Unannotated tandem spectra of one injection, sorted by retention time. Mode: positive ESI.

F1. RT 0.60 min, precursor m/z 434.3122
59.0629=0.128
107.0866=0.034
119.0867=0.356
120.0898=0.212
121.0921=0.065
135.0798=0.138
136.0851=0.093
137.0872=0.038
282.1424=0.048
283.1454=0.058
416.2185=0.031
417.2172=1.000
434.3125=0.850

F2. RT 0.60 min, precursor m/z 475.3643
59.0630=0.168
60.0649=0.026
100.1133=0.070
376.2589=0.866
475.3614=1.000

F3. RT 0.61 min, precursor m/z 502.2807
70.0679=0.009
88.0771=0.251
119.0861=0.098
135.0804=0.021
281.1379=0.013
295.1226=0.010
415.2112=0.185
500.7045=0.008
502.2806=1.000

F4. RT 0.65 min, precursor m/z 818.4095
119.0877=0.112
135.0825=0.035
281.1414=0.061
387.1807=0.255
404.2054=0.130
415.2084=1.000
432.2413=0.424
818.4208=0.166

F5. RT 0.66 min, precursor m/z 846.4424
119.0865=0.113
135.0810=0.033
281.1393=0.070
415.2122=1.000
432.2389=0.427
846.4438=0.172

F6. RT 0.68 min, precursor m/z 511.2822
97.0786=0.705
304.8564=0.113
390.9654=0.833
390.9901=0.384
408.9911=0.197
437.1837=0.203
451.0043=0.206
451.0356=0.275
451.0932=0.206
453.1325=0.207
453.1557=1.000
453.1777=0.779

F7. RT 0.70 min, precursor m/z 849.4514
119.0867=0.210
120.0899=0.097
135.0802=0.035
136.0826=0.037
281.1415=0.075
282.1406=0.037
415.2113=0.507
416.2151=0.878
417.2183=1.000
418.2218=0.397
432.2339=0.197
433.2400=0.486
434.2438=0.503
434.3046=0.100
435.2488=0.242
435.3146=0.120
453.1647=0.088
849.4485=0.584

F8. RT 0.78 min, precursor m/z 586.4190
59.0511=0.026
87.0459=0.051
133.0851=0.021
175.1340=0.030
195.0366=0.027
203.1292=0.029
261.1704=0.027
299.1389=0.141
300.1448=0.219
371.2319=0.072
415.2128=0.053
454.1770=0.057
465.9617=0.024
551.4099=0.026
568.3291=0.053
569.3594=0.046
569.3984=0.201
586.4180=1.000

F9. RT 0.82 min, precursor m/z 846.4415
119.0861=0.096
281.1387=0.051
415.2119=1.000
432.2384=0.246
846.4374=0.106

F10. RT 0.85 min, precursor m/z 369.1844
83.0517=0.114
175.0190=0.092
227.0457=0.053
257.0575=0.050
257.0705=0.033
279.0073=0.036
308.9683=0.031
313.1204=1.000
352.2801=0.049
369.1808=0.554

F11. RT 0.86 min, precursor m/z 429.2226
59.0633=0.141
116.9652=0.118
119.0847=0.598
133.1010=0.476
195.0343=0.166
225.1845=0.097
235.0169=0.099
309.1715=0.335
313.1131=0.187
328.9987=0.249
331.0474=0.169
353.0468=0.167
369.0004=1.000
369.1913=0.203
371.0499=0.588
383.3197=0.236
383.3465=0.149
411.3275=0.244

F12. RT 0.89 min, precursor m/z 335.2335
59.0632=0.998
149.0226=0.030
210.0329=0.045
256.9683=0.114
274.9748=0.035
301.1098=0.043
335.2312=1.000

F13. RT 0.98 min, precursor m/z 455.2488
59.0624=0.260
232.9811=0.013
239.1279=0.013
332.8770=0.011
335.0553=0.020
335.1934=0.034
337.2048=0.017
360.2968=0.020
395.1557=0.010
397.3302=0.026
420.3221=0.031
437.3408=0.019
438.2376=0.016
438.3097=0.017
438.3501=0.010
438.3928=0.010
453.7085=0.012
455.2552=1.000

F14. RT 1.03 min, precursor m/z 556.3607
100.1134=0.130
119.0848=0.044
161.1322=0.093
261.1154=0.049
263.1247=0.046
317.1731=0.023
327.2019=0.028
347.2909=0.049
371.2241=0.035
457.2436=0.044
457.2699=0.070
485.3978=0.021
497.1998=0.099
503.4040=0.025
521.4205=0.374
539.3981=0.038
539.4299=0.102
556.3669=1.000

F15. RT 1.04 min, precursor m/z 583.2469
59.0618=0.025
195.0380=0.176
297.1238=0.130
299.1468=0.024
329.0132=0.026
371.0417=0.027
371.0582=0.119
389.0517=0.023
389.0723=0.059
445.2768=0.023
445.3006=0.017
445.3222=0.017
522.9710=0.032
523.2357=0.014
547.3219=0.015
565.0861=0.024
581.3820=0.015
583.2556=1.000

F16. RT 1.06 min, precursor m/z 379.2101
113.1362=0.076
149.0278=0.153
172.9409=0.142
172.9535=0.094
196.9402=0.202
198.9317=0.203
214.9535=1.000
214.9650=0.312
217.0163=0.053
256.9645=0.662
258.9432=0.058
258.9538=0.173
258.9644=0.363
276.9779=0.120
279.0945=0.360
280.1071=0.180
318.9858=0.385
320.2408=0.129

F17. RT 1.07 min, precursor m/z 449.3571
59.0649=0.247
133.0644=0.062
153.1306=0.066
309.0720=0.141
329.0723=0.097
361.0277=0.051
367.2482=0.086
368.3220=0.103
388.9929=0.053
389.1530=0.212
391.1645=0.159
391.1800=0.265
395.3428=0.160
403.3398=0.108
403.3738=0.269
413.3401=1.000
414.2916=0.109
431.3551=0.390

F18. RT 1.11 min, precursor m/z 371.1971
59.0624=1.000
116.9699=0.366
134.9807=0.039
195.0375=0.564
268.2628=0.541
279.2250=0.206
310.9811=0.119
311.0296=0.179
328.9982=0.367
329.0338=0.092
353.2624=0.889
354.0128=0.127
371.1997=0.211

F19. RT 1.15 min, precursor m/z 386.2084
59.0598=0.037
100.1103=0.031
159.0808=0.123
187.1178=0.114
215.1418=0.250
265.1387=0.051
266.1354=0.045
313.1196=1.000
327.0778=0.050
369.1317=0.053
369.1716=0.040
369.1917=0.232
369.2320=0.053
386.2104=0.387

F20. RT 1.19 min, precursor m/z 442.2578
83.0479=0.033
85.0301=0.044
111.0470=0.034
119.0870=0.197
129.0547=0.064
133.0615=0.055
135.0802=0.129
177.1102=0.032
262.3007=0.039
263.1264=1.000
397.1957=0.977
407.3180=0.048
407.4091=0.048
425.2592=0.099
425.3314=0.049
442.2574=0.625

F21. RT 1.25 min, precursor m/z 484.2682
88.0763=0.293
133.0890=0.086
184.0703=0.089
263.1283=0.111
337.2403=0.080
389.3463=0.138
397.1917=0.061
397.2065=0.266
403.3560=0.295
403.3756=0.088
413.3395=0.278
421.3539=0.144
421.3695=0.265
431.3045=0.073
431.3512=0.480
449.3677=0.557
467.3680=1.000
484.2659=0.729

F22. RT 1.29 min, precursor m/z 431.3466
59.0627=0.631
116.9684=0.026
195.0340=0.082
237.0846=0.137
271.2084=0.020
414.3008=0.105
431.3459=1.000

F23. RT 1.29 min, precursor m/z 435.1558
59.0642=0.032
193.0122=0.405
195.0354=0.043
211.0256=0.070
305.1333=0.433
308.9838=0.015
314.9802=0.048
314.9942=0.058
323.1532=0.100
374.9660=0.040
375.0234=0.016
382.3149=0.016
417.3249=0.017
418.2076=0.017
418.3432=0.034
435.1605=1.000

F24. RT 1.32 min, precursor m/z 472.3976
83.0871=0.056
100.1138=0.643
263.2418=0.026
337.1990=0.037
338.2019=0.043
338.2201=0.037
377.3594=0.077
391.3520=0.093
391.3683=0.059
395.3528=0.179
401.3341=0.142
419.3493=0.081
419.3856=0.041
437.3504=0.025
455.3639=0.075
455.3746=0.025
455.3858=0.030
472.4002=1.000

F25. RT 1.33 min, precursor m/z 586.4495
89.0604=0.037
89.0727=0.024
133.0865=0.054
177.1118=0.032
184.0831=0.009
195.0333=0.010
221.1399=0.036
300.1466=0.012
371.2432=0.040
415.2545=0.267
445.2455=0.022
526.3509=0.024
527.2158=0.094
551.4869=0.032
569.4146=0.182
586.4537=1.000

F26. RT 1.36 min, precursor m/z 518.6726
184.0776=0.573
459.2184=0.325
482.3827=0.111
483.3711=1.000
500.3817=0.226
516.3138=0.459

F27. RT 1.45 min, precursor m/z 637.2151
59.0631=0.130
133.0846=0.020
248.2066=0.016
292.2353=0.013
293.2354=0.016
443.2580=0.011
443.3315=0.015
455.1940=0.014
493.2849=0.030
517.2545=0.012
520.3384=0.052
522.3527=0.021
540.3214=0.013
559.3668=0.025
577.3746=0.072
619.4316=0.040
620.4334=0.168
637.2203=1.000

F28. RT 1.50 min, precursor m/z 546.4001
89.0609=0.031
121.0654=0.024
133.0865=0.059
165.0910=0.030
177.1127=0.035
184.0736=0.184
209.1171=0.023
247.2057=0.060
291.2318=0.111
335.2577=0.034
403.2326=0.126
528.3469=0.023
529.3732=0.494
546.3963=1.000

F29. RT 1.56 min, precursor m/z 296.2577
67.0581=0.065
81.0722=0.039
88.0742=0.062
116.9678=0.150
117.9742=0.095
137.1358=0.041
149.0238=0.551
166.0061=0.034
184.0202=0.155
195.0296=0.037
195.0403=0.049
196.0385=0.086
197.0422=0.037
205.0999=0.050
238.0943=0.122
279.1619=0.059
279.2371=0.103
296.2587=1.000

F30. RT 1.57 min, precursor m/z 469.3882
85.0288=0.035
187.1457=0.047
247.2345=0.038
291.2311=0.206
299.2647=0.042
309.2496=0.056
317.2853=0.034
331.3248=0.051
349.1622=0.108
349.3446=0.076
367.3574=0.128
397.3456=0.146
405.3673=0.042
415.3563=0.773
433.3668=0.791
451.3725=0.148
467.8868=0.035
469.3873=1.000

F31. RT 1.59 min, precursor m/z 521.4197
104.1071=0.131
105.1118=0.057
116.9699=0.110
125.0046=0.045
184.0737=0.651
185.0764=0.172
195.0360=1.000
232.9835=0.042
391.3502=0.086
461.1942=0.142
461.2523=0.062
462.2585=0.099
503.3293=0.222
503.4194=0.090
521.4142=0.629

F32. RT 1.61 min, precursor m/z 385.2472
59.0635=1.000
267.1636=0.033
368.3916=0.054
385.2473=0.707

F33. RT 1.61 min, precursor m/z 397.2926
89.0635=0.116
101.0588=0.186
107.0824=0.191
121.0613=0.136
135.0742=0.167
149.0216=0.419
150.0160=0.075
150.0271=0.149
165.0997=0.158
209.1171=0.149
250.0834=0.097
256.9649=0.322
271.1541=1.000
277.0334=0.186
291.2390=0.105
295.0448=0.353
337.1809=0.075
380.2181=0.180

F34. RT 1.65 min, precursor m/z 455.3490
57.0721=0.021
59.0614=0.467
149.0272=0.034
261.1102=0.105
314.2780=0.370
337.2172=0.034
420.3270=0.057
437.2870=0.077
455.3425=1.000

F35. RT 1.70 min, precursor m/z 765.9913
104.1075=0.034
459.2499=0.302
518.3234=1.000
519.3309=0.094

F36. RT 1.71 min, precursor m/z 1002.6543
104.1088=0.020
459.2395=0.014
478.3311=0.024
496.3494=0.094
498.3320=0.014
510.3589=0.020
518.3171=0.098
518.3402=0.031
519.3222=0.016
534.2997=0.150
568.3287=0.009
616.1771=0.014
754.9855=0.015
991.5997=0.012
991.6489=0.072
991.6873=0.189
991.7426=0.012
1002.6579=1.000

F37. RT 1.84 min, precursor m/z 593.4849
59.0625=0.069
121.1038=0.069
195.0382=0.127
277.2216=0.077
279.2342=0.367
280.2378=0.292
399.2330=0.073
445.3595=0.089
522.4508=0.086
533.3382=0.242
533.3688=0.129
557.4522=0.254
558.4614=1.000
575.3483=0.134
575.4543=0.238
575.5031=0.094
576.4636=0.170
593.4852=0.274

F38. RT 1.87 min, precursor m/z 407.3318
89.0641=0.096
133.0874=0.162
195.0362=0.197
207.0345=0.112
208.0329=0.259
223.0664=0.131
224.0671=0.240
239.1475=0.353
282.0517=0.204
286.9788=0.144
298.0840=0.168
325.2185=0.175
325.2318=0.105
347.1930=0.620
347.2429=0.091
365.1903=0.130
390.1136=0.115
407.3364=1.000

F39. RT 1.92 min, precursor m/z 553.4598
59.0627=0.246
325.2089=0.082
491.2237=0.034
493.1493=0.101
493.2919=0.169
500.3983=0.068
518.3995=0.035
536.4262=0.106
553.4565=1.000

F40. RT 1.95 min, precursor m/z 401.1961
141.0519=0.006
240.2246=0.012
261.1589=0.007
267.1600=0.014
281.1736=0.007
285.1766=0.011
289.0612=0.014
289.0699=0.038
301.1377=0.009
319.1979=0.025
341.1833=0.125
343.3002=0.011
359.1732=0.013
383.3096=0.013
383.3276=0.009
401.1947=1.000

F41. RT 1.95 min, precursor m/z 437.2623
59.0624=0.149
256.9686=0.058
319.1960=1.000
337.2070=0.151
377.1520=0.133
377.2324=0.042
377.2542=0.074
378.2312=0.112
379.2147=0.119

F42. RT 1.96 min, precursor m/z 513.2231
59.0642=0.021
146.8739=0.022
148.8886=0.035
184.0759=0.030
185.0759=0.014
186.0746=0.053
187.0863=0.018
195.0388=0.110
232.9854=0.211
250.9964=0.057
293.0764=0.015
319.1936=0.181
453.1360=0.045
478.3888=0.073
496.3820=0.015
496.4118=0.089
511.5855=0.030
513.2231=1.000

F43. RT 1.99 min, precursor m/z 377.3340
59.0620=0.192
89.0572=0.034
98.9751=0.117
195.0339=0.037
195.0467=0.037
196.9049=0.050
214.9539=0.065
256.1462=0.043
256.9662=1.000
274.9772=0.274
317.0203=0.048
319.1925=0.902
319.2216=0.072
342.3005=0.099
342.3310=0.050
360.3161=0.098
360.3312=0.051

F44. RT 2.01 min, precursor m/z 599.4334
59.0626=0.044
319.1958=1.000
337.2069=0.105
599.4330=0.661

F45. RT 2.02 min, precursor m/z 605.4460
217.0206=0.191
325.2128=1.000
411.0460=0.126
605.4374=0.329

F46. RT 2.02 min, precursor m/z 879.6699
217.0239=0.030
319.1951=0.746
337.2132=0.065
491.3575=0.056
491.4120=0.034
510.3344=0.035
510.3647=0.046
532.3345=0.157
532.3751=0.035
549.3094=0.072
599.3805=0.069
599.4368=1.000
599.4842=0.037
621.4095=0.102
819.4762=0.073

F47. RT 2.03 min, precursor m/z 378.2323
195.0434=0.044
201.0549=0.040
256.9611=0.047
257.9759=0.100
279.0900=0.159
319.1959=1.000
320.1993=0.063
337.2042=0.063
378.2344=0.105

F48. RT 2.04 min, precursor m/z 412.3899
59.0630=0.578
83.0872=0.043
100.1139=0.211
148.8882=0.081
149.0238=0.064
195.0246=0.080
217.0182=0.973
218.0217=1.000
232.9713=0.044
232.9874=0.084
232.9939=0.070
292.9999=0.167
293.0199=0.049
319.2109=0.068
352.0309=0.054
352.0455=0.157
395.2540=0.038
412.3907=0.759

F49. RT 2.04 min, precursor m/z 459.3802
59.0626=0.371
256.9629=0.021
297.2452=0.034
303.2156=0.023
319.1952=0.071
338.9627=0.065
371.1860=0.013
401.1885=0.079
442.3198=0.083
459.3741=1.000

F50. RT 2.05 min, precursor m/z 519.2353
166.0651=0.071
184.0699=0.139
184.0900=0.056
195.0311=0.057
217.0179=0.416
238.9988=0.640
250.2028=0.043
325.2136=1.000
401.1810=0.219
460.2356=0.088
460.2559=0.279

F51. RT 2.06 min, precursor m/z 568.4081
184.0738=0.143
492.3446=0.067
510.3558=1.000
568.4070=0.100

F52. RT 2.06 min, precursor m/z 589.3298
59.0634=0.113
201.0433=0.074
309.2044=0.028
395.0677=0.164
395.0907=0.024
395.2807=0.052
427.0042=0.042
427.0241=0.017
473.2686=0.044
485.2019=0.027
504.3443=0.027
529.1964=0.028
529.2703=0.037
529.3027=0.070
531.2755=0.065
532.3235=0.037
589.3315=1.000

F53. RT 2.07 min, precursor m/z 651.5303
59.0627=0.170
184.0749=0.113
185.0818=0.020
510.3556=0.011
511.3557=0.022
548.2961=0.046
571.4723=0.012
651.5273=1.000

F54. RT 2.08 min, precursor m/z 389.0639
116.9683=0.294
134.9789=0.033
195.0364=1.000
371.0526=0.198
389.0647=0.080

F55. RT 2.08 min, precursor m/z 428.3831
59.0648=0.240
195.0590=0.170
234.1898=0.293
271.1691=0.115
277.2512=0.087
307.2133=0.091
308.2010=0.272
331.3401=0.253
346.0270=0.097
369.2100=0.864
375.3197=0.489
375.3507=0.168
393.3403=0.172
393.3578=0.103
411.1740=0.141
411.2895=0.159
411.3405=0.388
428.3865=1.000

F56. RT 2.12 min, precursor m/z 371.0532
59.0628=0.165
116.9689=0.366
134.9753=0.050
161.0260=0.038
195.0347=0.677
252.9571=0.039
267.0005=0.035
268.2587=0.059
268.9489=0.103
293.0074=0.042
310.9968=0.099
329.0127=0.197
336.3318=0.051
353.0382=0.048
353.0518=0.030
354.3330=0.025
355.0712=0.044
371.0535=1.000

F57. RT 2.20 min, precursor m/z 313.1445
59.0622=0.241
59.0681=0.092
65.0402=0.048
91.0557=0.713
118.0867=0.207
119.0936=0.284
149.0229=1.000
205.0873=0.313
205.1046=0.072
295.1963=0.069

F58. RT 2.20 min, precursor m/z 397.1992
59.0640=0.035
91.0661=0.086
117.0831=0.029
119.0861=0.644
149.0226=0.258
150.0285=0.128
196.1310=0.063
197.1224=0.064
198.1287=0.051
256.9579=0.116
262.1447=0.029
263.1412=0.147
338.9661=0.083
352.3169=0.110
380.2461=0.053
380.3204=0.053
380.3328=0.124
397.2021=1.000

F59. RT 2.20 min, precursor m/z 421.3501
59.0631=0.209
133.0881=0.453
195.0247=0.320
195.1183=0.160
198.9630=0.182
214.9566=0.210
221.1282=0.170
239.1503=0.917
240.9836=0.222
256.9686=0.275
257.0034=1.000
257.0289=0.230
300.9897=0.199
321.1453=0.205
325.0456=0.155
326.0438=0.155
338.9556=0.305
338.9780=0.677

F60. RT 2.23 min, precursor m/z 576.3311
119.0857=0.262
133.0660=0.041
235.1468=0.032
243.1076=0.021
263.1272=0.113
307.1172=0.040
397.2037=0.101
411.1842=0.056
531.2729=0.680
576.3290=1.000

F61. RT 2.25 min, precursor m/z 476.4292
83.0849=0.034
100.1126=0.226
195.1275=0.032
282.2900=0.034
295.1952=0.252
296.1984=0.729
308.1096=0.026
313.2052=0.160
314.2115=0.120
355.2233=0.114
356.2182=0.450
356.2682=0.085
416.2476=0.092
416.2766=0.031
441.3635=0.042
459.1700=0.032
459.2698=0.032
476.4308=1.000

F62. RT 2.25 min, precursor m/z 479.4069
59.0624=0.134
100.1141=0.015
195.0349=0.151
217.0169=0.057
272.1410=0.064
282.0470=0.013
299.1800=0.027
299.1909=0.047
314.9674=0.041
359.2019=0.029
359.2206=0.029
378.2169=0.045
419.2752=0.079
443.3662=0.033
443.3811=0.016
479.4051=1.000

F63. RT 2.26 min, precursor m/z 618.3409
88.0771=0.071
119.0854=0.085
133.0667=0.018
235.1406=0.010
263.1288=0.036
307.1206=0.015
397.2036=0.042
411.1859=0.037
531.2736=0.272
558.4410=0.009
616.4148=0.022
618.3401=1.000

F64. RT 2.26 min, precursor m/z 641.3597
59.0647=0.039
111.0918=1.000
195.0349=0.218
301.2220=0.067
325.1435=0.046
371.0502=0.148
371.0664=0.049
389.0607=0.302
447.1334=0.108
447.2095=0.081
447.3193=0.108
447.3476=0.284
581.3206=0.123
581.4268=0.092
583.2438=0.232
588.4891=0.031
623.4407=0.064

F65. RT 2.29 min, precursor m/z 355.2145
295.1949=1.000
313.2035=0.141
355.2187=0.086

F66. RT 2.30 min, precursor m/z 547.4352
86.0980=0.032
146.9821=0.244
232.9836=0.033
324.9100=0.037
341.3050=0.097
342.3076=0.349
427.0109=0.210
487.0303=0.095
487.2810=0.148
488.2851=1.000
489.2261=0.072
547.4286=0.354

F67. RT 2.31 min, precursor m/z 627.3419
59.0614=0.160
97.0776=0.307
217.0243=0.075
239.0047=0.074
507.3338=0.086
531.3336=0.070
565.3495=0.072
567.0555=0.072
567.1934=0.091
567.2707=0.072
569.3956=0.109
574.4598=0.073
591.4495=0.074
591.4821=0.062
609.0471=0.131
610.2231=0.075
610.4828=0.063
627.3450=1.000

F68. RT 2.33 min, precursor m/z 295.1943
56.9669=0.014
70.9848=0.006
71.9530=0.006
82.9831=0.005
116.9690=0.069
117.9713=0.010
134.9756=0.008
195.0352=0.096
195.0620=0.009
196.0391=0.045
199.0245=0.005
223.1052=0.006
237.0836=0.126
276.9798=0.005
281.1812=0.005
295.1940=1.000

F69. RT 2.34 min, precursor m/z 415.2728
295.1944=1.000
313.2060=0.180
355.2184=0.242

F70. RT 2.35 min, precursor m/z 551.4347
119.0863=0.098
120.0886=0.038
184.0770=0.034
237.1598=0.044
238.1699=0.046
295.1937=1.000
309.1375=0.039
310.1417=0.032
313.2071=0.158
357.2900=0.080
491.2218=0.128
534.2892=0.371
551.4326=0.705

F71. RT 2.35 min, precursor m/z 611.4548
278.2111=0.033
279.2361=0.054
280.2343=0.044
295.1948=1.000
313.2054=0.220
355.2172=0.116
390.3460=0.031
431.1145=0.041
489.2100=0.037
491.2228=0.135
524.3757=0.045
551.2430=0.043
551.4305=0.902
558.4710=0.115
569.4434=0.037
576.4712=0.271
594.4827=0.235
611.4533=0.245

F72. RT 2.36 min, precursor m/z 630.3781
100.1143=0.064
119.0863=0.063
133.0716=0.018
133.0865=0.034
177.1137=0.032
178.1190=0.030
179.1234=0.015
263.1203=0.033
397.2065=0.028
415.2534=0.013
416.2570=0.071
417.2463=0.037
417.2656=0.066
531.2745=0.261
613.4909=0.029
617.4836=0.021
628.3837=0.040
630.3777=1.000

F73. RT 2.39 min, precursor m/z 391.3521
59.0621=0.537
116.9668=0.157
117.9706=0.061
149.0224=0.749
167.0361=0.137
195.0367=0.242
196.0393=0.098
197.0412=0.276
197.1606=0.033
207.0404=0.041
269.0432=0.046
331.0481=0.149
356.2377=0.045
356.2775=0.045
359.2045=0.063
371.0538=0.045
373.0624=0.100
391.3547=1.000

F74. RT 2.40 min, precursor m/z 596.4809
392.3580=0.147
401.1945=0.175
402.1919=0.378
402.2155=0.097
406.3771=0.121
497.2778=0.132
524.3767=0.118
536.1912=0.147
543.4654=0.163
543.4879=0.148
560.4464=0.109
560.4684=0.156
560.4944=0.218
561.4816=0.480
561.5091=0.095
578.4854=1.000
579.4683=0.100
596.4752=0.257

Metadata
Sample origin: Homo sapiens
Clinical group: healthy control
Method: positive mode QTOF
Material: fasted plasma
Project: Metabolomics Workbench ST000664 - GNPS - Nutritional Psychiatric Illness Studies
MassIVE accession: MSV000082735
